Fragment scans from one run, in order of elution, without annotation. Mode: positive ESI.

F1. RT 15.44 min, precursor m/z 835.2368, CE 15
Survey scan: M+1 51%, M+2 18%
281.0504 100;
357.0665 97;
355.0694 89;
356.0695 77;
221.0840 69;
266.9994 39;
222.0865 33;
283.0447 31;
147.0665 28;
343.0170 28;
282.0533 27;
341.0187 26;
342.0185 26;
283.0529 25

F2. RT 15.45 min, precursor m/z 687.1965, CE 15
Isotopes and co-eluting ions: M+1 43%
343.0143 100;
341.0161 77;
431.0839 54;
207.0330 48;
357.0676 47;
342.0190 47;
221.0809 42;
393.6842 40;
355.0663 36;
267.0002 34;
281.0508 34;
344.0146 33;
402.9785 33;
283.0473 29

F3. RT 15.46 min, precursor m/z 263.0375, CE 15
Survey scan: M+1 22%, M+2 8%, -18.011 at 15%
121.9605 100;
252.9441 68;
151.0867 49;
178.9659 34;
234.1655 28;
147.1829 27;
220.1549 27;
148.0769 25;
192.0105 25;
224.9209 25;
248.9884 23;
202.9991 23;
222.2143 23;
222.1871 21

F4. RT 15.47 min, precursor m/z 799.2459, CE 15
184.0762 100;
545.4390 97;
558.9124 93;
341.0234 88;
509.3738 83;
212.8563 81;
767.5886 81;
691.1402 76;
381.2237 74;
407.7816 74;
198.1643 72;
124.9969 67;
545.3439 67;
514.3730 63

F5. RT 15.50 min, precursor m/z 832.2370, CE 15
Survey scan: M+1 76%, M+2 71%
355.0693 100;
281.0504 76;
221.0845 50;
356.0693 35;
266.9994 30;
341.0179 28;
147.0662 22;
282.0507 18;
207.0322 17;
357.0685 17;
326.9646 14;
415.0353 12;
400.9841 11;
832.2318 11

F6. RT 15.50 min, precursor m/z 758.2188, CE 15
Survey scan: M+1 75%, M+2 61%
281.0514 100;
341.0176 36;
221.0841 29;
282.0512 27;
147.0663 22;
207.0326 18;
355.0685 18;
326.9652 17;
429.0874 16;
283.0492 15;
415.0355 14;
342.0184 13;
266.9984 12;
503.1037 11

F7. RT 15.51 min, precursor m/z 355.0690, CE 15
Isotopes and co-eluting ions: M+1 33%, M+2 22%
170.8904 100;
266.9993 95;
250.9713 54;
326.9600 38;
250.9651 30;
324.9817 24;
324.9925 24;
341.0190 22;
178.9640 20;
267.9977 19;
268.9747 18;
128.8272 17;
326.9676 15;
229.1609 14

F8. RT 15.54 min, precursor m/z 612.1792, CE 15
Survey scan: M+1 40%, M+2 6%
357.0685 100;
281.0515 86;
355.0698 80;
356.0714 71;
283.0470 52;
268.0026 45;
266.9987 45;
358.0628 44;
267.9960 40;
400.9903 37;
269.0009 36;
221.0853 35;
147.0660 33;
207.0326 33

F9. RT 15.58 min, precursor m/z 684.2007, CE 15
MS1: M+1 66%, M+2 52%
341.0166 100;
429.0873 44;
221.0841 42;
207.0318 32;
266.9993 30;
342.0185 26;
281.0496 24;
355.0695 22;
147.0650 21;
430.0877 17;
324.9857 15;
343.0157 13;
400.9819 12;
267.9992 8

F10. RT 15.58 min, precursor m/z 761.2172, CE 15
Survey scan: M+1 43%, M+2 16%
281.0514 100;
283.0476 83;
282.0515 51;
147.9040 40;
207.0323 31;
341.0155 29;
147.0652 27;
343.0106 26;
342.0160 25;
761.2188 20;
266.9977 19;
148.0670 19;
431.0878 19;
284.0457 18

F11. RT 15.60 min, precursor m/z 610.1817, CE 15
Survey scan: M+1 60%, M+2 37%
355.0694 100;
266.9995 70;
221.0843 51;
281.0518 51;
356.0701 42;
400.9858 32;
267.9980 22;
357.0663 19;
326.9693 16;
282.0533 14;
147.0632 13;
149.0441 13;
268.9982 12;
147.0680 9

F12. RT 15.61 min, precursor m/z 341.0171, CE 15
326.9665 100;
326.9612 39;
296.9218 30;
240.2349 28;
327.9652 26;
324.9839 23;
325.9863 9;
296.9112 7;
227.1598 5;
158.0475 5;
160.0774 5;
264.9832 5;
151.8610 4;
209.9169 4

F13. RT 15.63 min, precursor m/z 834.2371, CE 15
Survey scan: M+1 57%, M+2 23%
355.0687 100;
281.0507 95;
221.0842 62;
357.0665 59;
266.9988 56;
356.0684 56;
282.0515 39;
341.0178 30;
207.0325 24;
326.9661 23;
342.0146 22;
399.8161 18;
343.0139 17;
267.9990 17

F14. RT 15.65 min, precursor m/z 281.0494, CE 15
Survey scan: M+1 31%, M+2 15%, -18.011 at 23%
266.9982 100;
248.9877 98;
281.0513 81;
250.9683 78;
265.0161 66;
205.0166 66;
210.9029 66;
249.9883 52;
265.0226 52;
222.9366 48;
250.9860 47;
178.9657 39;
252.9450 37;
179.0018 35

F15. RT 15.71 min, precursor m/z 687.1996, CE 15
343.0154 100;
341.0171 58;
431.0846 44;
342.0206 35;
357.0655 33;
222.0840 32;
344.0166 30;
209.0310 24;
147.0646 24;
221.0844 23;
281.0528 22;
266.9997 21;
430.0919 19;
208.0355 18

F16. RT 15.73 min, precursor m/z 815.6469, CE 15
815.6464 100;
184.0744 76;
180.8012 67;
813.7003 30;
801.4495 22;
579.9380 21;
266.9976 21;
337.2759 21;
521.4474 20;
551.4775 16;
221.0844 15;
195.8178 14;
483.1009 14;
547.4665 14

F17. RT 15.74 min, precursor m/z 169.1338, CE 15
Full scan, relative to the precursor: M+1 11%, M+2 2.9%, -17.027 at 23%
142.1254 100;
124.1113 37;
110.0957 22;
152.0635 19;
167.0673 18

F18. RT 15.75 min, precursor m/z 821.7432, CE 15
549.4844 100;
551.4969 61;
523.4694 44;
550.4919 29;
521.4553 28;
551.5100 18;
577.5128 17;
313.2806 17;
561.4836 14;
524.4700 13;
538.4984 13;
575.5095 12;
537.4823 12;
563.4978 11

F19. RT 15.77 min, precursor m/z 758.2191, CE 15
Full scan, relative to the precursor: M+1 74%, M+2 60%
281.0512 100;
341.0183 41;
147.0664 21;
282.0505 20;
221.0839 19;
207.0321 18;
415.0367 15;
355.0700 14;
342.0178 14;
326.9653 14;
758.2186 14;
503.1051 11;
266.9988 11;
429.0884 11

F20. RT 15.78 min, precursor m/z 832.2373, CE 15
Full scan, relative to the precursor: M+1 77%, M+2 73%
355.0685 100;
281.0512 95;
221.0844 68;
356.0705 44;
266.9989 41;
341.0170 34;
355.0753 33;
282.0517 24;
207.0319 22;
147.0658 21;
326.9642 19;
357.0690 17;
429.0869 14;
400.9834 14

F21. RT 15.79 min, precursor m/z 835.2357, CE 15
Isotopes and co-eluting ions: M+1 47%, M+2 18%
281.0518 100;
357.0685 100;
355.0722 95;
282.0503 57;
221.0824 53;
268.9944 51;
356.0698 44;
266.9964 43;
835.2289 37;
283.0449 35;
355.0634 35;
537.4877 34;
563.4993 33;
358.0690 33

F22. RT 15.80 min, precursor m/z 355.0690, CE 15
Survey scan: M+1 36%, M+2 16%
266.9986 100;
324.9867 99;
250.9689 63;
326.9692 50;
268.0002 42;
206.9964 23;
341.0158 22;
269.0012 20;
355.0659 15;
252.9603 13;
268.9935 12;
152.0715 12;
223.9433 11;
250.9794 10

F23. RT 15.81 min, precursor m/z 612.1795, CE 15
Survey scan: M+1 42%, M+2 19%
357.0662 100;
356.0692 92;
221.0839 79;
355.0698 75;
281.0518 59;
266.9972 56;
282.0494 46;
268.9960 35;
267.9982 33;
147.0656 33;
166.9592 27;
401.9820 27;
358.0660 25;
283.0540 24

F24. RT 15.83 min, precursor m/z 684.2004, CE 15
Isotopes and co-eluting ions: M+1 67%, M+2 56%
341.0164 100;
429.0862 47;
207.0319 41;
342.0177 39;
355.0695 39;
221.0840 29;
281.0511 28;
430.0870 24;
147.0654 23;
266.9994 23;
324.9868 14;
431.0838 14;
400.9838 13;
222.0863 12

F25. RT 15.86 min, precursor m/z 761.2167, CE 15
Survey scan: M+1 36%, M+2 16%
281.0516 100;
283.0476 87;
282.0517 62;
221.0841 45;
343.0160 41;
284.0505 27;
207.0335 27;
761.2233 26;
356.0688 26;
147.0665 23;
327.9646 22;
341.0153 22;
431.0836 21;
355.0721 17

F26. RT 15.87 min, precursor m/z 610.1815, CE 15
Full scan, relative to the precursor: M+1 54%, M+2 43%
355.0685 100;
266.9982 45;
281.0500 41;
221.0841 34;
356.0694 20;
147.0657 17;
357.0659 17;
400.9832 17;
268.0023 13;
282.0523 11;
207.0338 9;
268.9953 9;
222.0830 8;
402.9801 8

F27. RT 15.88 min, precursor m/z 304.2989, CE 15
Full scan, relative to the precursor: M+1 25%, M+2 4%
304.2974 100;
212.2361 79;
250.9657 58;
248.9893 38;
272.1633 36;
266.9997 33;
262.1777 27;
215.1274 22;
245.1621 21;
246.1526 21;
172.0773 20;
252.9473 20;
234.0936 17;
178.9658 17

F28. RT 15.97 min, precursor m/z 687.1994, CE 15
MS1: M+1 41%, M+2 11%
343.0150 100;
342.0170 66;
207.0311 47;
431.0829 46;
341.0184 41;
221.0841 37;
147.0661 32;
283.0482 26;
268.9945 24;
355.0699 23;
599.8263 23;
687.1968 21;
402.9774 20;
222.0889 18

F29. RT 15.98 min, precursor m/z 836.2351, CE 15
565.5190 100;
551.5013 98;
537.4836 80;
281.0496 79;
356.0690 71;
357.0672 68;
563.4980 59;
283.0480 59;
355.0713 56;
358.0688 44;
565.5073 42;
147.0648 41;
836.2332 41;
267.9991 38

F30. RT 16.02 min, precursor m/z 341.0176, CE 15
326.9658 100;
296.9171 21;
240.2313 16;
327.9661 13;
324.9820 7;
236.9557 7;
314.9213 6;
324.9904 6;
327.9832 5;
233.1245 5;
294.9480 4;
327.9570 4;
163.0794 3;
171.1404 3

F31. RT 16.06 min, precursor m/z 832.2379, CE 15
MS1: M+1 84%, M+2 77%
355.0692 100;
281.0508 64;
221.0839 43;
266.9995 31;
356.0708 30;
341.0168 25;
147.0655 18;
207.0322 18;
282.0512 16;
832.2355 15;
357.0652 15;
415.0359 13;
429.0868 9;
326.9665 9

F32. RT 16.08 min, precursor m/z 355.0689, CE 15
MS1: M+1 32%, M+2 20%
267.0010 100;
153.1091 99;
250.9681 72;
324.9850 68;
266.9956 65;
326.9649 58;
326.9716 41;
250.9629 41;
324.9900 38;
326.9993 32;
268.9998 24;
252.9535 21;
267.9963 20;
310.9640 20

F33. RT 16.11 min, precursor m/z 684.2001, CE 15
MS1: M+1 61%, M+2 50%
341.0171 100;
429.0879 49;
355.0701 42;
221.0839 38;
266.9987 34;
342.0186 33;
207.0329 33;
281.0506 30;
430.0879 24;
343.0157 22;
324.9865 18;
356.0690 17;
431.0865 15;
147.0655 14

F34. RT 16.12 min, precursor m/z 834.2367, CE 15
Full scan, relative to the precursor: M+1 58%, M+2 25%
355.0698 100;
281.0507 100;
356.0706 64;
221.0844 64;
357.0665 48;
341.0177 34;
266.9993 34;
282.0500 34;
147.0654 32;
222.0852 31;
207.0327 30;
283.0496 29;
834.2347 24;
267.9964 24

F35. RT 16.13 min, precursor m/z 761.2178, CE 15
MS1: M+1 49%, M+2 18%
281.0506 100;
283.0470 72;
282.0501 52;
207.0328 40;
341.0179 37;
342.0189 28;
221.0838 25;
343.0167 24;
147.0660 24;
357.0627 17;
284.0485 17;
761.2217 16;
222.0860 16;
267.0027 15

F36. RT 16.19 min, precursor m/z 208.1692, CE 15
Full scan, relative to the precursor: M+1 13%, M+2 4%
208.1700 100;
192.1378 77;
193.1460 64;
178.1221 40;
176.1082 18;
162.0930 14;
150.0905 10;
151.0989 9;
177.1119 9;
195.2433 8;
165.1168 7;
163.0954 5;
194.1426 4;
193.0766 4

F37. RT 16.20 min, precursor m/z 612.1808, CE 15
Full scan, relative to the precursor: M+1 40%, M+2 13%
266.9998 100;
355.0692 86;
357.0680 80;
356.0695 70;
147.0663 69;
268.9953 66;
281.0517 59;
222.0859 58;
221.0851 49;
267.9998 41;
282.0540 40;
358.0673 29;
402.9816 25;
283.0468 23

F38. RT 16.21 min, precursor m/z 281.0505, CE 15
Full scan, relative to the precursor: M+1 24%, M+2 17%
267.0003 100;
250.9677 99;
248.9863 92;
178.9653 75;
250.9862 55;
248.9918 54;
192.9815 49;
198.9191 42;
250.9629 40;
266.0196 36;
252.0174 32;
196.9741 27;
268.9781 25;
109.0401 25

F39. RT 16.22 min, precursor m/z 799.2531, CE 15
184.0745 100;
700.8499 46;
611.1058 44;
636.6005 43;
368.8677 42;
102.0923 42;
355.0658 42;
184.1523 37;
281.2684 37;
326.3057 36;
475.1586 36;
177.1125 35;
289.8229 32;
467.7426 32

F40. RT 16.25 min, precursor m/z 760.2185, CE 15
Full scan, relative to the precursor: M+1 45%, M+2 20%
281.0510 100;
341.0176 48;
283.0499 37;
282.0529 35;
342.0174 35;
343.0150 33;
147.0662 30;
207.0322 30;
221.0841 27;
282.0466 24;
355.0694 24;
349.6610 21;
760.2194 18;
326.9644 16

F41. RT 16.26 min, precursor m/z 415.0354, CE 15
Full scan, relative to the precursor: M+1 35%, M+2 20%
326.9643 100;
400.9869 20;
327.9676 12;
328.9645 11;
384.9543 6;
370.9454 6;
384.9436 6;
386.9674 5;
328.9562 4;
345.9723 4;
415.0326 4;
262.2946 4;
314.2302 3;
384.9641 3

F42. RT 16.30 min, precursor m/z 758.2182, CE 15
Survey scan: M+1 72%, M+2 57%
281.0507 100;
341.0177 50;
282.0513 32;
147.0661 32;
221.0844 29;
207.0322 24;
415.0361 20;
326.9651 19;
342.0186 18;
355.0685 17;
503.1058 16;
429.0871 14;
283.0487 14;
266.9986 12

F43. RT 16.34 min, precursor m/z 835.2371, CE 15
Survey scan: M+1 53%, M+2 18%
357.0674 100;
281.0503 94;
356.0697 92;
221.0841 86;
355.0700 82;
835.2345 50;
282.0516 47;
283.0504 41;
147.0662 31;
268.9945 27;
223.0823 27;
341.0146 27;
222.0856 25;
343.0136 23

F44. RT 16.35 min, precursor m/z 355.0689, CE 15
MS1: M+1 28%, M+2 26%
266.9987 100;
324.9863 82;
250.9685 49;
326.9653 44;
341.0174 37;
252.9683 29;
326.9984 26;
178.9656 15;
355.0648 15;
329.0023 14;
166.0603 12;
223.9399 12;
310.9669 12;
325.9911 11

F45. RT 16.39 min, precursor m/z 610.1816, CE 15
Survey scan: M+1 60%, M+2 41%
355.0696 100;
266.9983 70;
281.0506 63;
221.0846 50;
356.0694 31;
400.9844 25;
147.0659 18;
268.0002 17;
357.0644 14;
401.9830 11;
326.9649 10;
265.0176 9;
282.0527 8;
415.0335 7

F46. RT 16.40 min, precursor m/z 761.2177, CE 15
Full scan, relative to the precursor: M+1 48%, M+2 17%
281.0506 100;
282.0513 55;
283.0490 54;
343.0169 44;
221.0845 38;
341.0181 36;
147.0659 33;
207.0329 29;
505.1073 27;
342.0182 25;
284.0470 21;
283.0557 21;
283.0422 19;
355.0674 18

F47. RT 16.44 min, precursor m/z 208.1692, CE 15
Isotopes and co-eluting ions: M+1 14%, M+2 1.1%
208.1693 100;
192.1384 97;
193.1455 76;
178.1241 36;
177.1142 21;
176.1072 10;
162.0913 8;
126.0559 7;
166.1081 7;
148.0751 7;
179.1295 6;
123.0704 5;
179.1178 5;
165.1163 5

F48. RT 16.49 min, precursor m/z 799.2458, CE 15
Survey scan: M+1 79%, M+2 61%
524.4662 100;
148.0638 84;
341.0126 79;
184.0747 77;
356.0724 74;
149.0921 69;
799.2565 67;
523.4640 65;
419.3039 64;
666.4326 60;
264.2625 57;
497.3558 52;
773.6435 52;
111.1015 50

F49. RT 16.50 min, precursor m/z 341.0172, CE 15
326.9654 100;
327.9680 13;
324.9874 13;
296.9179 12;
324.9795 9;
296.3014 7;
240.2311 6;
326.9857 6;
264.9830 5;
324.9944 5;
275.7625 4;
241.2391 4;
281.0497 3;
186.2214 3

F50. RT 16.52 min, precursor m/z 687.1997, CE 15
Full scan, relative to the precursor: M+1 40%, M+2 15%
343.0140 100;
341.0193 66;
342.0184 66;
431.0895 64;
221.0844 51;
207.0311 47;
281.0501 40;
266.9983 29;
268.9943 29;
147.0641 28;
432.0868 28;
283.0503 27;
357.0660 26;
355.0684 24

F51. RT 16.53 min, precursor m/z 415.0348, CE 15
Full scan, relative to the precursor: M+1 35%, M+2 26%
326.9641 100;
327.9672 24;
415.0359 19;
328.9574 14;
400.9845 8;
114.8945 7;
384.9506 7;
234.1910 6;
402.9679 5;
401.9799 5;
400.9724 5;
121.0668 5;
328.9664 4;
386.9645 4

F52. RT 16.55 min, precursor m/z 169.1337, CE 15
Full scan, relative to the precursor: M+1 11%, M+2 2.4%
130.1303 100;
113.0537 68;
157.0851 56;
169.1352 49;
151.0288 47;
167.0729 47

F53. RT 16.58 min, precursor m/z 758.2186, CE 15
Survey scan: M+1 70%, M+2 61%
281.0505 100;
341.0175 45;
221.0845 30;
282.0510 26;
147.0660 26;
207.0320 18;
415.0356 16;
342.0172 15;
326.9644 15;
283.0479 14;
355.0681 13;
503.1020 12;
429.0867 11;
266.9986 11

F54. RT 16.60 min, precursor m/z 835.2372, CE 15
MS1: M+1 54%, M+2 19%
356.0692 100;
281.0505 98;
355.0686 96;
357.0666 80;
283.0480 72;
221.0848 52;
266.9978 47;
277.1175 43;
282.0525 38;
267.9995 34;
147.0663 32;
342.0181 28;
207.0316 26;
358.0664 25

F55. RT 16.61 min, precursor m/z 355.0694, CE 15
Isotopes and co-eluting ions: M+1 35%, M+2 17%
266.9972 100;
324.9847 76;
250.9692 66;
327.0046 46;
250.9626 39;
268.9981 37;
267.9965 32;
222.9369 29;
326.9638 28;
222.9310 25;
250.9753 24;
310.9685 22;
268.9792 20;
296.9221 19

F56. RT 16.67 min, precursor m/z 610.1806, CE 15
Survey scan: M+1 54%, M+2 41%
355.0687 100;
266.9984 70;
221.0836 36;
281.0503 34;
356.0690 27;
400.9835 24;
267.9994 19;
282.0510 17;
357.0673 16;
147.0650 15;
610.1807 12;
326.9647 10;
165.9598 8;
401.9821 8

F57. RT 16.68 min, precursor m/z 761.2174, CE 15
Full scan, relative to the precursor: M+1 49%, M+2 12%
281.0506 100;
283.0468 92;
282.0505 80;
147.0655 56;
341.0153 50;
343.0121 48;
342.0179 37;
221.0841 32;
761.2219 32;
207.0324 29;
357.0681 23;
505.1035 22;
327.9651 21;
223.0815 19

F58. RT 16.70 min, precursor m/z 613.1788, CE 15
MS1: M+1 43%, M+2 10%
268.9969 100;
356.0679 79;
357.0618 60;
355.0695 60;
266.9962 59;
147.0644 57;
221.0851 56;
357.0708 56;
358.0667 50;
281.0505 39;
403.9801 35;
283.0465 35;
356.0764 34;
282.0471 31

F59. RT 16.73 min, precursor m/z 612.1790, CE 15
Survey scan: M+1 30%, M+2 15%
357.0667 100;
221.0839 83;
266.9987 78;
281.0514 76;
356.0685 67;
355.0683 64;
268.9947 62;
267.9994 60;
283.0504 52;
222.0848 49;
400.9818 38;
358.0694 35;
147.0651 33;
267.0042 31

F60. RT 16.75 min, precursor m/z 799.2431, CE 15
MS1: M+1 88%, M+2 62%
765.5944 100;
525.4799 94;
775.6484 77;
530.5522 75;
694.4029 75;
612.7570 73;
498.8218 71;
549.4848 62;
616.7237 62;
713.8079 62;
774.6596 62;
302.3012 58;
195.2062 56;
221.0805 56

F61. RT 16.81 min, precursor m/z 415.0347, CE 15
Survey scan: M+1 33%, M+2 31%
326.9648 100;
415.0296 26;
328.9537 17;
328.9672 15;
327.9575 12;
400.9794 11;
312.9514 10;
327.9680 8;
312.9403 8;
220.1079 7;
370.3080 7;
399.0001 6;
165.0713 6;
296.9160 6

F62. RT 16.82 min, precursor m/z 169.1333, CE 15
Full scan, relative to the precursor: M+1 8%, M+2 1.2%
141.1368 100;
113.0728 80;
111.0542 73;
112.0588 73;
152.0893 68;
143.0722 51

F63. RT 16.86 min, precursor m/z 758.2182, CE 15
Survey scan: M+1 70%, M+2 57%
281.0507 100;
341.0166 49;
221.0838 29;
282.0516 24;
147.0655 21;
207.0320 20;
355.0676 16;
342.0181 16;
503.1032 15;
326.9646 15;
283.0483 14;
758.2200 14;
429.0872 13;
415.0346 12

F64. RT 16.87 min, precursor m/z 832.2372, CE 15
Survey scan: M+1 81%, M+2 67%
355.0694 100;
281.0506 55;
221.0845 49;
266.9982 31;
356.0690 31;
341.0176 26;
282.0513 18;
207.0313 15;
415.0345 15;
147.0654 14;
357.0667 14;
832.2379 12;
326.9666 10;
400.9844 9

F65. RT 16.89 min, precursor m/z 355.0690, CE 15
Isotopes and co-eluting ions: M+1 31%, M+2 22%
324.9882 100;
326.9960 61;
250.9678 51;
326.9653 42;
267.0023 41;
266.9951 41;
268.0018 30;
148.0760 25;
252.9637 25;
341.0215 21;
326.8408 20;
268.0098 19;
338.3437 19;
337.1958 18

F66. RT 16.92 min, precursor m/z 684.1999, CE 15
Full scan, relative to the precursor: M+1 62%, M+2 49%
341.0168 100;
429.0871 46;
342.0178 36;
207.0322 32;
221.0846 32;
355.0698 31;
281.0504 28;
266.9989 27;
147.0651 21;
343.0138 20;
430.0858 19;
324.9859 16;
400.9828 15;
684.1990 13

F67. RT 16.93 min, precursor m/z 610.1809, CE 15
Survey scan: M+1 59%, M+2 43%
355.0685 100;
266.9990 79;
281.0515 58;
221.0842 46;
356.0696 34;
147.0656 27;
400.9835 26;
282.0519 17;
357.0701 15;
222.0847 13;
267.9986 11;
283.0486 10;
268.9967 10;
326.9655 10

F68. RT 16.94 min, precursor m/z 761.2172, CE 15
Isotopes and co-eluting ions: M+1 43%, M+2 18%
281.0501 100;
283.0496 83;
282.0511 56;
343.0165 45;
341.0168 40;
761.2180 38;
207.0319 32;
342.0210 29;
147.0644 29;
222.0849 27;
221.0860 26;
417.0356 21;
356.0684 20;
149.0443 19

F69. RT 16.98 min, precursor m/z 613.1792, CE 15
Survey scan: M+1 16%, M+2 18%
357.0672 100;
355.0669 58;
356.0691 55;
268.9992 54;
269.9997 53;
266.9973 43;
283.0450 35;
282.0529 31;
357.0754 26;
268.0013 26;
221.0806 25;
283.0535 22;
221.0866 19;
358.0607 19

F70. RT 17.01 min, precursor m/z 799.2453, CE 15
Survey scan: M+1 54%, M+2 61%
286.9931 100;
328.3220 43;
671.8317 39;
728.8092 38;
448.9131 29;
700.8293 26;
673.7787 23;
228.1589 19;
154.1222 18;
539.1396 18;
717.8404 18;
695.2067 17;
341.0230 16;
552.0916 16

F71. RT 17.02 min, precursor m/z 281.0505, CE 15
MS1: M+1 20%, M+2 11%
266.9984 100;
250.9656 97;
248.9854 64;
266.0180 48;
178.9685 45;
222.9362 35;
172.0433 34;
265.0184 24;
268.0027 24;
178.9995 24;
267.0187 23;
176.9814 20;
150.0005 16;
279.0956 16

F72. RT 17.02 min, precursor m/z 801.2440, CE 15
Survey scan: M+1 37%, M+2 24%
794.5433 100;
184.0695 80;
296.3008 74;
342.0119 67;
208.1357 65;
586.9178 59;
733.4445 59;
248.0310 56;
147.0467 52;
264.2695 52;
418.2436 48;
571.3912 48;
727.4704 48;
184.0746 47

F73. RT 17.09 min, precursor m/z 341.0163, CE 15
326.9647 100;
135.8580 39;
240.2344 15;
324.9887 15;
296.9174 12;
327.9681 11;
241.2348 8;
327.9604 7;
297.9178 7;
325.9589 4;
328.2800 4;
325.9828 4;
282.2037 4;
257.9431 3

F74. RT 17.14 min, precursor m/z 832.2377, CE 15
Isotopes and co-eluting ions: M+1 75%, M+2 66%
355.0695 100;
281.0506 86;
221.0846 49;
356.0694 42;
266.9988 30;
341.0165 27;
207.0316 23;
282.0512 19;
832.2360 19;
147.0654 16;
357.0671 16;
429.0895 15;
400.9822 13;
326.9675 8

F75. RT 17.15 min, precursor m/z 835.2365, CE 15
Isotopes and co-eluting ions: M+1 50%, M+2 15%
355.0683 100;
357.0681 97;
356.0696 76;
281.0502 71;
283.0476 52;
221.0850 50;
282.0526 50;
266.9985 38;
358.0658 35;
223.0827 32;
207.0317 27;
431.0850 23;
268.9984 22;
342.0179 20

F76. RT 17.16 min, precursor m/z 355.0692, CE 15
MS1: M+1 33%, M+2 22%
266.9981 100;
250.9670 72;
129.9060 48;
324.9830 46;
326.9673 23;
341.0226 19;
178.9641 19;
268.9986 19;
268.0002 18;
327.0026 16;
267.0052 16;
341.0134 15;
251.9682 14;
324.9925 12

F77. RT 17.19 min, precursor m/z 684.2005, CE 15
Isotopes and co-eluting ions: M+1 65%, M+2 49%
341.0174 100;
429.0879 53;
221.0844 44;
207.0322 33;
355.0689 31;
266.9988 28;
281.0510 23;
430.0881 21;
342.0156 20;
343.0154 19;
147.0650 18;
324.9871 17;
356.0688 16;
400.9838 15

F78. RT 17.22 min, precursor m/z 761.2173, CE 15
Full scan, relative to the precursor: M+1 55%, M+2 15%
281.0506 100;
283.0484 68;
282.0505 44;
341.0178 43;
343.0127 40;
147.0661 39;
207.0321 31;
342.0189 29;
221.0829 24;
355.0696 21;
431.0863 20;
505.1020 17;
326.9656 16;
761.2242 15

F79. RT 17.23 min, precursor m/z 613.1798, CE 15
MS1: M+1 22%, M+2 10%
357.0656 100;
283.0488 41;
221.0846 30;
266.9978 28;
267.9991 26;
268.9944 25;
356.0676 25;
358.0685 20;
281.0479 19;
355.0751 19;
281.0553 16;
147.0679 13;
223.0782 12;
355.0676 12

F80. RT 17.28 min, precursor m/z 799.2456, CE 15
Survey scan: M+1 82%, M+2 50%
781.5032 100;
361.1112 83;
223.0793 80;
356.0654 80;
296.2975 76;
527.4216 74;
171.1393 70;
219.1512 70;
355.0644 70;
152.8784 67;
576.9264 67;
309.2789 59;
772.6348 57;
184.0744 54

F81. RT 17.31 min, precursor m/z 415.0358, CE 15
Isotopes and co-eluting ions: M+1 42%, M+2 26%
326.9647 100;
328.9610 14;
327.9662 10;
400.9860 10;
415.0371 8;
384.9547 8;
386.9661 7;
163.1461 6;
370.9364 6;
314.6808 6;
141.1230 5;
342.0194 5;
342.8007 5;
271.2288 4

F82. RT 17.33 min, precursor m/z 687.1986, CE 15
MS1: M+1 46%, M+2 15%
343.0150 100;
341.0175 85;
431.0859 61;
221.0839 55;
687.1981 44;
342.0169 44;
344.0128 41;
266.9996 33;
207.0310 30;
223.0823 27;
283.0497 23;
268.9949 22;
356.0709 20;
430.0911 20

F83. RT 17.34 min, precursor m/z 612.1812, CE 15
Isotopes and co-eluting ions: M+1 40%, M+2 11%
357.0676 100;
355.0690 86;
266.9999 76;
356.0691 64;
268.0003 54;
221.0848 49;
402.9791 48;
283.0473 47;
268.9974 39;
222.0846 33;
147.0662 24;
281.0487 23;
358.0655 19;
223.0843 18

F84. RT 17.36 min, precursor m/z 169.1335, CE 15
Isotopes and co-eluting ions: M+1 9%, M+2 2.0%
119.0554 100;
153.0717 72;
152.0803 63;
142.0806 52;
136.1138 52;
127.0524 43;
141.1393 41;
154.0633 33

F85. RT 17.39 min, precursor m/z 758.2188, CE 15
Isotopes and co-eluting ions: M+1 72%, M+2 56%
281.0510 100;
341.0173 45;
221.0844 27;
147.0653 23;
282.0523 23;
207.0326 18;
355.0693 18;
415.0362 17;
326.9648 16;
429.0881 16;
283.0481 13;
503.1055 12;
342.0165 11;
758.2206 10

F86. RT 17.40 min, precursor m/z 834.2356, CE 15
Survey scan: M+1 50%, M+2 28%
355.0681 100;
281.0514 91;
221.0838 76;
356.0713 70;
357.0680 55;
266.9984 43;
282.0508 42;
341.0169 32;
207.0325 30;
283.0491 27;
222.0846 26;
834.2376 22;
147.0664 20;
267.9999 20

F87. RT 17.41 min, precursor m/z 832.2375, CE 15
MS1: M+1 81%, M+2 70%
355.0691 100;
281.0511 77;
221.0842 50;
356.0701 42;
266.9985 39;
341.0167 27;
147.0653 21;
832.2401 21;
282.0518 20;
207.0328 20;
326.9646 17;
429.0871 15;
357.0662 14;
415.0350 11

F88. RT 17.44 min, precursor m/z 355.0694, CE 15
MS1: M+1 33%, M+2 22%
324.9856 100;
268.9944 98;
267.0009 91;
250.9661 89;
341.0190 42;
251.9638 38;
267.9992 35;
327.0020 35;
326.9677 23;
252.9676 21;
269.9917 20;
334.2481 19;
252.9454 17;
157.0891 16

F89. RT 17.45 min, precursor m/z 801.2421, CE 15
184.0748 100;
575.1286 49;
125.0013 47;
709.5999 40;
281.2467 37;
441.3462 35;
184.0695 32;
357.0702 32;
607.3345 32;
159.1165 31;
774.6556 30;
424.2639 29;
112.8973 28;
782.5764 28

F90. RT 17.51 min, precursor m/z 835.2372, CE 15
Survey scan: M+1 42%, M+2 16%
355.0704 100;
357.0680 93;
281.0503 82;
221.0850 51;
282.0515 50;
283.0484 50;
341.0168 49;
356.0670 47;
343.0158 38;
147.0651 30;
223.0819 29;
835.2328 29;
268.9962 26;
267.0013 23

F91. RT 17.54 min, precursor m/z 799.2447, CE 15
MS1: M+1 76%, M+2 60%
772.4774 100;
356.0713 70;
772.6545 69;
723.1589 65;
774.6689 65;
708.2499 61;
262.9031 59;
511.3863 55;
651.3589 50;
796.3754 50;
493.4051 47;
773.6381 46;
457.9991 46;
613.5488 46

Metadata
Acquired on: Waters SYNAPT G2-S
